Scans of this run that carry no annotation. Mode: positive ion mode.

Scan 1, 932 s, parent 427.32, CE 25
20-100%: m/z 283.7579, 197.1258, 198.9910, 324.3248, 374.3736, 308.0684, 319.9541, 210.1535, 414.4951, 329.8671

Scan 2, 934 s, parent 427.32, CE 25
20-100%: m/z 283.7577, 197.1317, 324.3275, 198.9885, 198.9808, 198.9948, 341.9295, 352.9974, 157.9351, 413.7870

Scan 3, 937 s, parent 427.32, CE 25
20-100%: m/z 197.1294, 283.7571, 198.9811, 324.3267, 198.7857, 120.0123, 188.9014, 260.1667, 134.0664, 116.9455

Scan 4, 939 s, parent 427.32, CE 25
20-100%: m/z 197.1273, 283.7563, 198.9833, 324.3266, 112.0671, 257.8196, 124.8738, 116.8734, 108.0203, 198.1350

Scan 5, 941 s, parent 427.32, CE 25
20-100%: m/z 283.7575, 197.1288, 198.9845, 150.0363, 283.8545, 110.1009, 279.0229, 157.0105, 290.2652, 156.0189

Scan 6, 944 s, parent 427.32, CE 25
20-100%: m/z 197.1280, 198.9849, 283.7587, 288.9813, 414.2748, 324.3251, 148.0651, 227.8297, 151.0110, 278.1674

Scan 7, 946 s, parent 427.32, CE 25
20-100%: m/z 283.7569, 197.1247, 198.9840, 324.3268, 361.1037, 414.8919, 126.8464, 141.8160, 298.0734, 425.1883

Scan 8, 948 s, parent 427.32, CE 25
20-100%: m/z 197.1210, 198.9818, 283.7566, 324.3268, 113.0273, 391.9259, 218.2713, 277.0076, 406.8518, 263.8901

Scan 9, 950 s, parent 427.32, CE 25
20-100%: m/z 283.7569, 197.1235, 198.9818, 322.9019, 416.4574, 224.1097, 172.9232, 276.9184, 175.0929, 321.2462

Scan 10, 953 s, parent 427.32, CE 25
20-100%: m/z 197.1183, 198.9822, 283.7566, 324.3248, 160.1844, 142.9729, 208.8721, 184.8091, 243.7313, 390.1400

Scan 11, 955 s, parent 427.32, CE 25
20-100%: m/z 197.1108, 198.9882, 283.7577, 197.0304, 151.9601, 233.2401, 175.1041, 116.8737, 225.2787, 347.3733

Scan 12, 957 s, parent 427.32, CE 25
20-100%: m/z 197.1206, 283.7572, 198.9858, 280.8058, 201.1311, 272.8807, 109.8776, 350.7764, 305.0128, 401.8760

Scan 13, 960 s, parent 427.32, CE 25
20-100%: m/z 283.7568, 197.1217, 198.9836, 324.3268, 360.8875, 252.7569, 169.1501, 299.9986, 147.1012, 233.7609

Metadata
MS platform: Thermo LTQ XL
Method: reversed phase C18 UPLC, LTQ XL
Run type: pooled QC
Run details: material: Lung; chromatography: Reversed phase; ACQUITY UPLC BEH C18 (50 x 2.1mm,1.7um)
Title: Tissue Lipidomic Profiling for Detection of Non-Small Cell Lung Cancer
Accession: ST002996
